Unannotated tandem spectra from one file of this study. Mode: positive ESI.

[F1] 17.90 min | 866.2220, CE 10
strong (>30%): 808.2031 808.4035 808.6032 866.2226
medium (5-30%): 808.0037 808.8032 809.0031
weak (<5%): 809.2024

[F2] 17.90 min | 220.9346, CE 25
strong (>30%): 90.9768 97.9914 114.9716 116.0021 134.0126 174.9851 198.0010

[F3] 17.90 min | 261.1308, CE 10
strong (>30%): 261.1308
weak (<5%): 237.9083 255.9188

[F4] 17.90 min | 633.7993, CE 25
strong (>30%): 86.0965 173.0920 189.0869 201.0869 217.0818
medium (5-30%): 60.0444 102.0550 120.0808 126.0549 154.0498 155.0813 171.0763 190.0906 218.0858 288.1187 316.1139 387.1504
weak (<5%): 129.1022 159.0763 245.0766

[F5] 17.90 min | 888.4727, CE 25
strong (>30%): 129.1026
medium (5-30%): 84.0814 120.0812 130.1060 200.1397 246.1816 276.1710 313.2236 393.2498 428.2507
weak (<5%): 295.2137

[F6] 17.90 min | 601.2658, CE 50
strong (>30%): 255.1119
medium (5-30%): 224.1060 225.1010 227.1169 240.0885 241.0962 256.1156 283.1069 285.1225 299.1383
weak (<5%): 239.1169 241.1326 267.1119

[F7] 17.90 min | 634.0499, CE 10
strong (>30%): 634.0498
medium (5-30%): 189.0870 217.0818
weak (<5%): 288.1192

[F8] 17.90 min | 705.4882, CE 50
strong (>30%): 705.4877
weak (<5%): 70.0652 80.9476 84.0806 86.0962 110.0712 129.1020 184.0729 492.3526 578.4245

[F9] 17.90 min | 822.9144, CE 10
strong (>30%): 822.9151
weak (<5%): 57.9525 205.0859 263.1388 585.1629 590.3503 592.1289 717.6439 754.9461 756.2134 798.9231

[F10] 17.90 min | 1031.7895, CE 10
strong (>30%): 1031.7900 1032.0404

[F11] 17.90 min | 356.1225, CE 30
strong (>30%): 84.0803 254.0825 255.0752 356.1249
medium (5-30%): 85.0837 210.0370 211.0404 212.0328 221.1071 222.1106 253.0793 255.0861 280.0983 281.0887

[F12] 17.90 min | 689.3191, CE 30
strong (>30%): 70.0651 110.0712 263.1388
medium (5-30%): 86.0964 101.0709 197.1284 214.1548 242.1497 264.1424 299.1711 457.2078
weak (<5%): 84.0443 196.1441 443.2031

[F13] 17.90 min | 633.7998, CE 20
strong (>30%): 189.0870 217.0819
medium (5-30%): 60.0445 86.0966 126.0551 154.0499 171.0765 173.0921 190.0908 201.0871 218.0856 288.1191 316.1138
weak (<5%): 120.0809

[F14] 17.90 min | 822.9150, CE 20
strong (>30%): 822.9148
medium (5-30%): 263.1365 527.7388 577.2733 577.7749 578.2760
weak (<5%): 70.0621 72.0776 134.9998 264.1403 421.6991 480.2073 528.2405 528.7426 815.9058 816.1540 819.4093

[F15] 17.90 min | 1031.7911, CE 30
strong (>30%): 86.0917 110.0666 173.0875 201.0827 242.1456 314.1671 504.7862 681.3662 681.8665 745.8873 802.4293 1027.2889 1027.5376 1027.7874 1028.0370 1028.2876 1031.7910
medium (5-30%): 603.8310 746.3895 802.9316 981.7618 982.0128

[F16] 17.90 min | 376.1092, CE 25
strong (>30%): 173.0960
medium (5-30%): 72.0806 174.0995 219.1015 376.1093
weak (<5%): 135.0026 145.1010

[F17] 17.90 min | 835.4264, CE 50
strong (>30%): 70.0620 110.0683
medium (5-30%): 72.0777 83.0573 84.0413 86.0934 112.0838 115.0836 120.0778 127.0836 155.0786 183.0736 209.1008 213.0845 227.1112 253.0906 283.1377 310.1375 311.1322
weak (<5%): 111.0716 156.0738 398.0895

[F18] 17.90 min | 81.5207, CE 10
strong (>30%): 56.9649 79.0180
medium (5-30%): 70.0127

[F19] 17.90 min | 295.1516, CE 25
strong (>30%): 123.0410 181.0831 231.0901 295.1515
medium (5-30%): 80.9471 84.9589 90.9759 137.0027 137.0566 164.9200 207.0988 212.9463 226.9541 230.9728 231.8981 237.1095 244.9646 248.9837 249.1007 249.9087 253.0793 254.9490

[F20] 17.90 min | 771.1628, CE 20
strong (>30%): 712.9434 713.1436 713.3440 713.5444 713.7448
medium (5-30%): 680.5323 680.7332 680.9338 681.1342 713.9451 714.1437 767.7595 767.9611 771.1621
weak (<5%): 768.1604

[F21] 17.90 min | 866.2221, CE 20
strong (>30%): 808.0041 808.2037 808.4036 808.6036 808.8038
medium (5-30%): 809.0037 809.2033 866.2228
weak (<5%): 805.0000

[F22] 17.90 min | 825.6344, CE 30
strong (>30%): 86.0927 173.0888 201.0838 825.6347
medium (5-30%): 84.0771 102.0513 110.0677 129.0987 155.0781 242.1470 314.1684 504.7866 645.9972 646.3323 785.4079 785.6113 785.8153 786.0154 822.2329 822.4318 822.6313 822.8313

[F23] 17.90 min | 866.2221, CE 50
strong (>30%): 84.0777 110.0683 120.0778 129.0993 136.0728
medium (5-30%): 60.0412 70.0620 84.0413 86.0934 126.0520 130.1026 138.0521 144.0627 186.0732 187.1051 225.0956 226.1524 227.1002 299.1371 334.1495 352.1595
weak (<5%): 101.0679

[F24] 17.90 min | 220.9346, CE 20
strong (>30%): 90.9767 134.0125 198.0010
medium (5-30%): 97.9914 114.9715 116.0020 137.9874 174.9851 175.0279

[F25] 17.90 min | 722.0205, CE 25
strong (>30%): 646.4946 646.6614 646.8286 646.9956 647.1627 673.5038 673.6707 673.8375 674.0047 674.1715
medium (5-30%): 120.0783 129.0999 186.0738 187.1053 204.0845 610.9784 611.1469 612.8157 612.9814 637.9876 647.3304 674.3386

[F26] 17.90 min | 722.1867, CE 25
strong (>30%): 646.4950 646.6625 646.8292 646.9968 647.1633 673.6710 673.8381 674.0048 674.1716
medium (5-30%): 120.0809 129.1024 186.0760 204.0867 610.9796 612.9837 638.1553 638.3235 647.3303 670.8344 671.0006 673.5049 674.3394

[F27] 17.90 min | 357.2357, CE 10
strong (>30%): 340.2091 348.7223
medium (5-30%): 340.7107 341.2120 349.2240
weak (<5%): 133.0857

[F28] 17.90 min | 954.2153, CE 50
strong (>30%): 70.0629 84.0786 110.0691 129.1001
medium (5-30%): 60.0421 84.0422 86.0942 96.0422 120.0786 121.0263 126.0528 136.0736 138.0528 144.0634 186.0740 187.1056 225.0963 226.1532 227.1008 255.1433 334.1498 352.1601

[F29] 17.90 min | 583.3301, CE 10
strong (>30%): 583.3298

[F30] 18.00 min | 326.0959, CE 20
strong (>30%): 283.0534 326.0957
medium (5-30%): 89.0594 133.0856 278.1287 298.1008
weak (<5%): 235.0864 250.1335 284.0570 298.9362

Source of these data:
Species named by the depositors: Homo sapiens
Data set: Recurrent unidentified spectra of human plasma (consensus spectra)
